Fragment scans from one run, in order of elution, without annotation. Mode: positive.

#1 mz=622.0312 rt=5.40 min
622.0291	1.00
285.9414	0.12
211.9453	0.10
416.4581	0.09
269.9354	0.08
245.1502	0.07
540.0026	0.07
326.9062	0.07
247.9276	0.07
399.8768	0.07
416.9602	0.06
531.2404	0.06
501.0066	0.06
541.0176	0.06

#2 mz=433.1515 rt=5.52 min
433.1541	1.00
360.0830	0.17
300.0699	0.16
403.1000	0.15
400.1305	0.15
404.1144	0.14
298.0013	0.13
356.8508	0.13
328.0201	0.12
192.0721	0.12
380.8635	0.12
183.0283	0.11
188.9284	0.11
394.9182	0.11

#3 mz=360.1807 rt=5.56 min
326.0794	1.00
344.0916	0.68
298.0861	0.57
162.0684	0.31
299.0922	0.30
345.0977	0.19
163.0761	0.16
343.0757	0.13
327.0840	0.11
286.1370	0.11
255.0591	0.10
302.0786	0.10
215.0437	0.10
343.2180	0.09

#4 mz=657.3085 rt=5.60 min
657.3079	1.00
413.1782	0.25
245.1384	0.14
453.2066	0.09
267.1221	0.07
454.2174	0.04
586.0035	0.03
187.0963	0.03
414.1805	0.03
246.1397	0.03
227.0910	0.03
455.2159	0.02
227.1320	0.02
592.9357	0.02

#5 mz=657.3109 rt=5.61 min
657.3065	1.00
337.1062	0.14
413.1824	0.11
453.2332	0.10
414.1914	0.09
397.0844	0.06
267.1191	0.06
245.1407	0.05
227.0955	0.05
374.2087	0.05
574.7838	0.05
128.9676	0.04
187.0923	0.04
267.1000	0.04

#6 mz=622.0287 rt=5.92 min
622.0281	1.00
393.9672	0.12
245.9346	0.11
190.9742	0.10
337.1140	0.09
541.0189	0.06
233.9742	0.06
455.9805	0.06
214.9168	0.05
263.9525	0.05
475.9878	0.05
448.7921	0.05
503.7950	0.05
267.9485	0.05

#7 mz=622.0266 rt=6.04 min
622.0316	1.00
619.4390	0.24
468.0562	0.18
267.9461	0.13
603.0145	0.13
311.9567	0.13
558.0163	0.12
595.6832	0.12
173.0785	0.11
373.9531	0.11
526.8922	0.11
204.9746	0.11
207.0738	0.10
244.9350	0.10

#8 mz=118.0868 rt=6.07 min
118.0870	1.00
118.0647	0.17
118.1257	0.04

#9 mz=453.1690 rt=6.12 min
453.1646	1.00
411.0979	0.15
434.3268	0.12
155.0021	0.12
214.9278	0.12
377.2459	0.11
140.0631	0.10
302.8961	0.10
432.8554	0.10
232.9241	0.09
243.0543	0.09
432.9339	0.09
402.8739	0.08
162.9171	0.07

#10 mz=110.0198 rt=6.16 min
96.0103	1.00
87.0043	0.30
110.0172	0.18
88.0237	0.10

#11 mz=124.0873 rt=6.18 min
124.0876	1.00
99.9455	0.09

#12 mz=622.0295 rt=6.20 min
622.0325	1.00
413.9780	0.10
540.0209	0.09
246.9160	0.06
393.9623	0.06
558.0227	0.06
589.6991	0.06
522.9322	0.06
614.8563	0.06
208.0212	0.05
362.9283	0.05
408.8243	0.05
212.9623	0.05
312.0081	0.05

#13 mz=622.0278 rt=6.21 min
622.0277	1.00
540.0005	0.12
245.9344	0.08
247.0526	0.07
331.9453	0.07
413.9862	0.06
577.0925	0.06
333.9583	0.06
125.9968	0.06
285.9476	0.05
422.0916	0.05
436.8274	0.05
210.9231	0.05
575.0024	0.05

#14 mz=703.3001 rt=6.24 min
703.3004	1.00
700.3593	0.71
699.3494	0.32
701.3670	0.22
657.2536	0.19
658.2615	0.17
497.1812	0.15
659.2579	0.12
483.1721	0.09
515.1849	0.08
685.2774	0.08
537.2996	0.07
539.3128	0.06
496.1649	0.06

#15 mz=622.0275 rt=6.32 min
622.0283	1.00
600.4766	0.08
247.9370	0.08
361.2298	0.07
395.9934	0.07
483.0747	0.07
412.9102	0.07
212.9114	0.06
406.0381	0.06
81.0246	0.06
401.0592	0.06
158.9430	0.05
444.9891	0.05
490.8682	0.05

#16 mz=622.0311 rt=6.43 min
622.0292	1.00
350.8902	0.20
373.9706	0.13
306.1769	0.12
296.2576	0.09
331.9527	0.09
620.3885	0.08
350.9438	0.08
243.9397	0.07
529.1675	0.07
494.0135	0.07
455.9815	0.07
249.9948	0.07
499.4562	0.07

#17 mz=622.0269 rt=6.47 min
622.0265	1.00
431.0715	0.12
394.9671	0.12
540.0186	0.09
566.8992	0.08
575.2378	0.08
395.1244	0.07
337.0950	0.07
333.9673	0.06
327.9690	0.06
599.0048	0.06
256.9459	0.06
583.2896	0.06
415.8717	0.06

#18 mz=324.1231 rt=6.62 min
294.0767	1.00
281.0742	0.24
295.0787	0.23
285.1161	0.19
322.1511	0.17
283.3259	0.16
268.0656	0.15
290.9971	0.14
271.0978	0.14
282.0845	0.14
117.0873	0.13
127.1460	0.13
149.0571	0.12
272.7250	0.11

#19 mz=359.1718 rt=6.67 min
359.1712	1.00
163.0760	0.19
141.0245	0.14
90.9772	0.13
278.1435	0.13
156.0380	0.12
315.0182	0.12
339.2139	0.11
121.9918	0.10
174.0108	0.10
319.1910	0.10
123.0789	0.10
164.0783	0.10
342.8817	0.09

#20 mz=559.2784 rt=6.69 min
559.2760	1.00
187.0941	0.57
227.1305	0.21
557.2481	0.14
374.1842	0.13
373.1942	0.12
169.0918	0.11
211.1087	0.11
129.0394	0.10
101.0584	0.09
147.0636	0.09
343.0346	0.08
458.4962	0.08
177.0871	0.07

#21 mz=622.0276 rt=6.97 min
622.0280	1.00
540.0015	0.10
475.9910	0.08
535.0211	0.08
601.0545	0.08
558.0158	0.08
506.8698	0.07
235.1584	0.07
404.8308	0.07
162.9517	0.07
311.9427	0.07
366.0429	0.07
511.7976	0.07
540.0335	0.07

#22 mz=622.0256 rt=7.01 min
622.0272	1.00
270.9780	0.11
413.9662	0.10
373.9673	0.09
462.8470	0.08
331.9521	0.07
290.8902	0.06
167.9686	0.06
151.9735	0.06
495.0485	0.06
229.0898	0.05
456.0020	0.05
326.0283	0.05
455.9834	0.05

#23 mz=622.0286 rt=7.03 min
622.0325	1.00
540.0180	0.13
331.9529	0.11
212.9179	0.10
291.9369	0.09
386.8249	0.09
368.8426	0.08
182.8070	0.07
267.9400	0.07
461.1622	0.07
561.1082	0.07
455.9758	0.07
256.9497	0.06
516.6959	0.06

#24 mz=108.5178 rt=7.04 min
96.0101	1.00
87.0028	0.33
81.0643	0.24

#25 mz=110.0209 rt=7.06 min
87.0042	1.00
106.0167	0.34
96.0073	0.29
96.0743	0.20
98.0163	0.20
97.0084	0.19
100.0323	0.18
105.0173	0.16
99.0134	0.13
88.0040	0.12

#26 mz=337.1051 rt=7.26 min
337.1036	1.00
135.0803	0.09
271.0750	0.08
200.9858	0.07
274.8931	0.06
207.8775	0.05
247.0709	0.05
315.1093	0.05
333.0867	0.05
335.0643	0.05
285.0231	0.04
308.9013	0.04
233.0361	0.04
251.0473	0.04

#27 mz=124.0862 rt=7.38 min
124.0871	1.00
91.7558	0.08

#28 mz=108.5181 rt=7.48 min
87.0045	1.00
96.0109	0.49
77.9988	0.20
95.0097	0.19

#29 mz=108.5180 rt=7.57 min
87.0061	1.00
96.0068	0.78
105.0120	0.37
98.0140	0.24

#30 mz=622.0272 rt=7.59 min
622.0322	1.00
285.9537	0.12
352.9615	0.11
576.0153	0.10
237.8892	0.10
587.5687	0.09
317.1746	0.09
477.9856	0.08
203.1811	0.08
247.9327	0.08
263.0696	0.08
316.8548	0.08
454.9891	0.08
539.9753	0.08

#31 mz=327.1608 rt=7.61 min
327.1627	1.00
271.0958	0.29
239.0716	0.26
297.1080	0.19
241.0483	0.18
281.1387	0.11
105.0340	0.09
284.2866	0.09
306.9571	0.09
311.1211	0.09
157.0619	0.09
240.0890	0.09
226.8892	0.08
294.9133	0.08

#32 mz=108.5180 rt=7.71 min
96.0083	1.00
97.0120	0.75
98.0126	0.61
105.0156	0.36
90.9471	0.30
95.0104	0.18

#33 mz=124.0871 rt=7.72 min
124.0868	1.00
80.0507	0.14

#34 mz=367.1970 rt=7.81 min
367.1942	1.00
98.9838	0.27
142.9489	0.24
124.9395	0.19
279.0294	0.13
322.7783	0.12
100.9884	0.12
217.0246	0.11
255.0733	0.10
300.8827	0.09
228.9081	0.09
365.1347	0.09
210.9877	0.08
262.2783	0.07

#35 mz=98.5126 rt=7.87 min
98.5133	1.00
87.0065	0.89
86.0241	0.36

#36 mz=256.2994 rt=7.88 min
229.0490	1.00
226.0638	0.74
177.0590	0.64
256.3019	0.48
241.0760	0.43
243.0734	0.39
109.0605	0.38
217.0915	0.38
217.0470	0.36
181.0248	0.35
174.0602	0.31
215.0322	0.31
165.0142	0.30
193.0392	0.29

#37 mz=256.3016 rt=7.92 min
229.0468	1.00
189.0542	0.75
250.9438	0.55
229.1114	0.54
241.2165	0.41
231.0621	0.39
177.0570	0.34
217.0280	0.32
244.9453	0.30
211.0706	0.28
199.0679	0.27
217.0499	0.24
202.0835	0.23
223.0448	0.15

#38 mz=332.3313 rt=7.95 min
332.3352	1.00
149.0579	0.24
141.0200	0.12
325.8949	0.11
165.9670	0.11
240.2653	0.10
208.8912	0.09
173.0686	0.09
270.9660	0.09
210.9066	0.08
155.0093	0.08
300.9787	0.08
326.1094	0.07
260.9327	0.07

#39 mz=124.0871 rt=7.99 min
124.0871	1.00
122.0851	0.08

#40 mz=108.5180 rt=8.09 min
98.0131	1.00
78.0008	0.61
83.0614	0.54
99.0120	0.39
96.0071	0.27

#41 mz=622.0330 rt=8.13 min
622.0320	1.00
287.9489	0.09
391.9730	0.09
335.1912	0.08
517.0419	0.08
274.8801	0.07
289.9440	0.06
365.1450	0.06
331.9548	0.06
567.0403	0.06
94.0753	0.06
140.0683	0.06
455.9747	0.06
288.9049	0.05

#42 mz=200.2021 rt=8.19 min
200.2034	1.00
176.9782	0.28
153.9580	0.17
158.9655	0.17
189.0637	0.12
185.0517	0.12
84.0819	0.09
140.9471	0.08
159.9474	0.08
114.9699	0.07
176.0038	0.07
115.9835	0.07
177.0748	0.04

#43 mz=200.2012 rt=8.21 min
200.2030	1.00
176.9690	0.29
143.9974	0.09
141.0478	0.09
172.0413	0.09
140.1410	0.09
153.0750	0.09
177.9853	0.08
80.9453	0.06
146.9579	0.06
84.0835	0.06
177.9748	0.05
196.8452	0.05

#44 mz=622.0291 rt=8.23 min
622.0234	1.00
540.0435	0.11
477.9952	0.10
413.9799	0.10
578.9928	0.10
619.4234	0.09
140.0669	0.08
267.0281	0.07
352.9141	0.07
595.2989	0.07
620.4601	0.07
475.9977	0.07
394.8398	0.07
451.8451	0.07

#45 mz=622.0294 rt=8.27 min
622.0334	1.00
619.4409	0.19
562.2759	0.15
540.0050	0.14
563.1852	0.12
324.9933	0.12
352.9519	0.11
238.9172	0.11
486.8685	0.11
227.0363	0.10
309.9539	0.10
331.2230	0.10
359.2398	0.10
245.9333	0.10

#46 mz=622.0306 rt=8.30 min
622.0302	1.00
179.7887	0.11
619.4347	0.10
124.8911	0.09
242.9331	0.09
409.0534	0.08
540.0173	0.08
245.9359	0.07
496.7431	0.07
352.9335	0.07
267.9846	0.06
285.9487	0.06
348.8904	0.06
579.0084	0.06

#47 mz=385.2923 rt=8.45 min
385.2917	1.00
355.8501	0.10
316.9756	0.09
166.8902	0.07
184.8873	0.07
383.1001	0.06
134.9820	0.05
163.0149	0.05
311.0420	0.05
327.8771	0.05
202.0680	0.05
243.0559	0.05
287.0742	0.05
240.9168	0.04

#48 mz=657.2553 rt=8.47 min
657.2544	1.00
597.2442	0.60
569.2423	0.46
598.2501	0.38
599.2491	0.28
482.1564	0.24
497.2119	0.19
468.1768	0.18
655.3146	0.17
467.1739	0.16
653.2799	0.16
495.1365	0.16
439.1403	0.14
238.9823	0.13

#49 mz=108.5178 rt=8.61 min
96.0099	1.00
98.0151	0.51
87.0028	0.22

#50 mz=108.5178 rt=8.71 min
87.0056	1.00
96.0124	0.53
90.0063	0.45
89.9064	0.35

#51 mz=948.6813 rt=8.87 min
948.6914	1.00
609.4320	0.59
722.5209	0.34
284.2010	0.31
835.5942	0.21
397.2830	0.17
227.1764	0.16
199.1778	0.14
383.2298	0.14
213.1653	0.13
239.1744	0.13
623.4378	0.13
340.2536	0.12
624.4454	0.12

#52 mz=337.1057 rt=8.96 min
337.1026	1.00
335.1530	0.11
140.9887	0.08
121.1003	0.08
203.0163	0.07
277.1104	0.07
287.1544	0.07
84.0274	0.07
269.1023	0.07
172.0296	0.06
227.0583	0.06
83.0866	0.06
237.1769	0.05
283.1990	0.05

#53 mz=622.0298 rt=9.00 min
622.0309	1.00
393.9735	0.12
505.1046	0.08
554.7291	0.08
227.0587	0.08
440.7811	0.08
477.9902	0.08
374.9887	0.07
137.0087	0.07
484.3772	0.07
140.1138	0.07
217.9951	0.07
266.8344	0.06
320.8014	0.06

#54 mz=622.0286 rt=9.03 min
622.0259	1.00
393.9784	0.14
269.9172	0.11
448.1262	0.10
158.9697	0.10
246.9290	0.09
204.9766	0.09
504.3115	0.08
536.6924	0.08
558.0242	0.07
595.2485	0.07
172.1201	0.07
509.7633	0.07
287.9454	0.07

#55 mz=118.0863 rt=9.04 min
118.0860	1.00
93.9588	0.05

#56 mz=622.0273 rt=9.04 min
622.0264	1.00
289.9414	0.15
337.1069	0.15
539.9860	0.09
337.0008	0.09
346.7972	0.08
423.9604	0.08
308.1131	0.08
389.1318	0.07
407.2389	0.07
285.9476	0.06
247.9398	0.06
311.9465	0.06
494.7613	0.06

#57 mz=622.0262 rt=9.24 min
622.0269	1.00
287.9441	0.23
455.9936	0.20
486.0204	0.18
619.4291	0.16
361.9225	0.14
564.8483	0.14
446.2984	0.12
306.8571	0.11
128.9581	0.10
253.9118	0.10
451.7978	0.10
521.2899	0.10
537.0153	0.10

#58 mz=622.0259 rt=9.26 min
622.0311	1.00
212.9203	0.10
540.0074	0.08
344.0995	0.07
455.9850	0.07
293.2095	0.07
331.9434	0.07
551.7473	0.07
434.2089	0.07
238.8920	0.06
311.9405	0.06
352.1668	0.06
464.1823	0.06
340.8850	0.06

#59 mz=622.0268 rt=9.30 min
622.0348	1.00
539.9963	0.27
435.8797	0.14
334.2388	0.12
248.0305	0.11
333.9454	0.10
227.9337	0.09
460.7534	0.09
573.2023	0.09
144.0046	0.09
439.3849	0.09
337.1006	0.08
475.9788	0.08
549.7570	0.08

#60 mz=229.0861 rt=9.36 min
229.0869	1.00
175.0371	0.22
147.0472	0.09
153.9616	0.09
204.9666	0.08
145.9308	0.07
163.0096	0.07
187.0289	0.07
176.0464	0.06
100.9903	0.05
187.0475	0.05
213.0545	0.05
142.0742	0.05
196.2069	0.05

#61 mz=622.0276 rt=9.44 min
622.0260	1.00
451.2085	0.28
538.2665	0.28
466.2318	0.21
565.2368	0.21
337.1023	0.19
493.2674	0.14
411.9636	0.13
433.2360	0.11
457.9579	0.11
602.6958	0.11
210.1113	0.11
400.2140	0.11
494.2723	0.11

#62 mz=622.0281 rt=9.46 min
622.0245	1.00
565.2451	0.31
465.2306	0.17
566.2484	0.16
538.2488	0.16
337.0967	0.12
451.1987	0.11
581.2798	0.11
466.2300	0.09
333.9471	0.08
208.9275	0.08
494.2636	0.08
434.2570	0.08
522.2665	0.08

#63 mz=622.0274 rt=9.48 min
622.0281	1.00
522.2606	0.16
413.9859	0.15
451.2108	0.14
414.3246	0.14
538.2580	0.14
435.1917	0.12
573.9678	0.12
219.1405	0.12
288.9890	0.12
493.2257	0.11
159.0780	0.10
565.2372	0.10
206.9381	0.10

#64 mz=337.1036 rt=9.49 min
337.1054	1.00
292.1518	0.11
247.9047	0.10
248.9402	0.09
119.0854	0.08
281.9063	0.08
288.8762	0.08
278.8929	0.07
310.8490	0.07
335.1865	0.06
153.8687	0.06
294.1082	0.05
203.1738	0.05
309.8568	0.05

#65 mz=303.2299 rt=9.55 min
158.9668	1.00
162.9026	0.92
85.0846	0.87
278.9519	0.87
214.9083	0.79
261.9916	0.74
258.2852	0.68
280.0928	0.66
202.8949	0.63
180.8632	0.61
283.8901	0.61
288.0889	0.58
201.0444	0.55
256.8989	0.55

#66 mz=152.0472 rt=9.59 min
152.0479	1.00
97.0313	0.12
125.0794	0.10

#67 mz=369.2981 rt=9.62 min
369.2994	1.00
137.1064	0.10
346.0325	0.09
294.8844	0.09
367.2581	0.08
367.1445	0.07
245.8712	0.07
359.7777	0.07
326.8616	0.07
340.8871	0.07
213.0497	0.06
185.1023	0.05
328.8937	0.05
331.3021	0.05

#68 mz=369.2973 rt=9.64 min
369.2987	1.00
198.1878	0.08
214.1591	0.07
299.1558	0.07
287.9036	0.07
187.0919	0.06
313.0865	0.06
327.8679	0.06
309.9340	0.05
327.0205	0.05
309.7173	0.04
320.8586	0.04

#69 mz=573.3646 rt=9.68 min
241.2184	1.00
187.0981	0.50
188.0947	0.28
427.3011	0.27
373.1901	0.25
242.2238	0.20
298.9295	0.16
374.9533	0.15
107.9674	0.14
526.9587	0.13
555.3447	0.13
183.1790	0.11
282.8924	0.11
506.6742	0.11

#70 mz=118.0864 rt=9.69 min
118.0855	1.00
85.0364	0.10

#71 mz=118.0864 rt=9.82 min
118.0844	1.00
94.9464	0.17
102.0122	0.05

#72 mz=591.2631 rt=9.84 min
591.2610	1.00
487.2497	0.12
445.2337	0.09
532.2338	0.09
474.2460	0.08
568.0894	0.07
444.2216	0.07
473.2372	0.06
565.2957	0.06
489.2629	0.06
458.2124	0.05
511.9282	0.05
431.2205	0.05
122.0503	0.05

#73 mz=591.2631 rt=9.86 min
591.2599	1.00
533.2598	0.59
431.1837	0.31
505.2295	0.24
447.2214	0.24
459.2265	0.20
460.2235	0.16
446.2578	0.16
417.0686	0.14
474.2510	0.13
475.2337	0.13
461.2252	0.12
503.2578	0.12
532.2269	0.12

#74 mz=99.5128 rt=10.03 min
97.0104	1.00
88.0061	0.24
98.0087	0.24
96.0080	0.18

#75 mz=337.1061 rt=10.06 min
337.1057	1.00
331.2125	0.20
335.1796	0.14
313.2064	0.13
95.0878	0.09
312.2255	0.08
256.8060	0.08
261.1455	0.07
294.2393	0.06
251.2269	0.06
199.1656	0.06
315.2177	0.06
308.0843	0.06
335.2316	0.06

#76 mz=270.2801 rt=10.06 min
220.0421	1.00
88.0748	0.80
176.8912	0.80
109.0654	0.77
144.9831	0.77
221.0395	0.77
204.0585	0.70
118.9630	0.67
200.9809	0.67
121.1006	0.63
228.1024	0.60
230.1217	0.60

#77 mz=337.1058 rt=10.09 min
337.1062	1.00
331.2181	0.11
313.2057	0.07
335.2274	0.05
103.0752	0.05
272.0162	0.05
279.1536	0.04
305.2337	0.04
186.8872	0.03
185.0089	0.03
240.2650	0.03
239.1635	0.03
326.9137	0.03
202.8972	0.02

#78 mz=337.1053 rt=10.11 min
337.1043	1.00
335.1578	0.15
85.1002	0.11
313.8661	0.10
247.1046	0.10
227.1364	0.09
246.8959	0.07
194.9561	0.07
334.0152	0.07
335.2346	0.07
331.2177	0.06

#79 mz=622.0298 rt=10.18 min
622.0261	1.00
553.7180	0.14
478.0013	0.13
540.0127	0.11
253.2754	0.08
312.9775	0.08
603.4727	0.08
334.2454	0.08
162.9019	0.07
242.9199	0.07
252.2700	0.07
578.0662	0.07
412.6994	0.07
578.4730	0.07

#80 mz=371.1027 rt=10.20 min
355.0703	1.00
285.0081	0.53
220.9400	0.12
266.9971	0.12
308.3665	0.12
328.4031	0.12
329.8329	0.12
167.0556	0.11
268.9836	0.09
285.3361	0.09
297.8502	0.09
304.8277	0.09
91.0590	0.09
213.0454	0.08

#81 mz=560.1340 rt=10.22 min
560.1329	1.00
223.0641	0.18
374.1085	0.15
226.0216	0.10
227.0397	0.08
357.0679	0.08
517.1606	0.07
301.0605	0.07
306.2773	0.07
225.0614	0.07
371.9407	0.05
295.9113	0.05
223.0891	0.05
557.8086	0.05

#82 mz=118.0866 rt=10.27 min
118.0879	1.00
74.9371	0.07
76.9304	0.05

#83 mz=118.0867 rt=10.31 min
118.0872	1.00
107.0103	0.05

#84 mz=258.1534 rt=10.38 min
217.1438	1.00
167.0193	0.43
235.8937	0.41
251.9141	0.39
205.0493	0.38
149.0134	0.35
217.0907	0.30
229.0484	0.30
226.1422	0.28
243.0671	0.26
228.8865	0.24
189.9964	0.23
161.0594	0.21
229.0925	0.21

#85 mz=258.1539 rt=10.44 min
229.0508	1.00
227.0706	0.91
217.1560	0.89
217.0470	0.86
205.0493	0.71
189.0538	0.62
226.1549	0.61
252.9147	0.59
177.0609	0.55
111.1168	0.52
208.1473	0.52
122.0595	0.50
118.9767	0.46
149.0614	0.46

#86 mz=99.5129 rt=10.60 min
97.0105	1.00
98.0082	0.28
89.9499	0.18
74.9374	0.15
97.9860	0.13

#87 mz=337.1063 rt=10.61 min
337.1046	1.00
233.0841	0.12
253.1527	0.12
326.9146	0.11
162.9069	0.10
111.1097	0.09
319.3105	0.09
188.8813	0.09
213.8796	0.09
332.2079	0.08
83.0476	0.07
310.8486	0.07
165.0938	0.05

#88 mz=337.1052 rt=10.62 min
337.1061	1.00
319.2917	0.16
290.8511	0.09
274.9456	0.08
201.8248	0.08
140.0985	0.07
271.8713	0.07
182.8984	0.07
277.0760	0.07
133.1022	0.05
205.1920	0.05
243.8967	0.05
268.7920	0.05
308.8512	0.05

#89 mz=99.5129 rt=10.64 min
97.0111	1.00
88.0043	0.25
96.0135	0.18
98.0084	0.16

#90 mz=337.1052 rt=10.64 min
337.1070	1.00
319.3081	0.31
125.0968	0.07
190.9978	0.07
282.7602	0.07
309.9012	0.07
109.1004	0.07
155.1420	0.06
281.0282	0.06
310.8878	0.06
207.2136	0.06
92.9477	0.05
107.0839	0.05
252.1332	0.05

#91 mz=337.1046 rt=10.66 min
337.1056	1.00
320.2981	0.15
310.8429	0.10
156.1410	0.10
214.8690	0.09
323.3949	0.08
137.1350	0.07
182.1344	0.06
226.2074	0.06
184.1677	0.05
81.0716	0.05
126.0939	0.05
190.8938	0.05
314.8807	0.05

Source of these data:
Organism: Citrus sinensis
Mass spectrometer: maXis 4G
Preparation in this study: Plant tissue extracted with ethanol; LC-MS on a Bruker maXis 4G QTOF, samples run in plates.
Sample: hlb disease rating: 3; health: Sick; strain: Valencia; material: Budwood; genotype: rootstock: Swingle
Project: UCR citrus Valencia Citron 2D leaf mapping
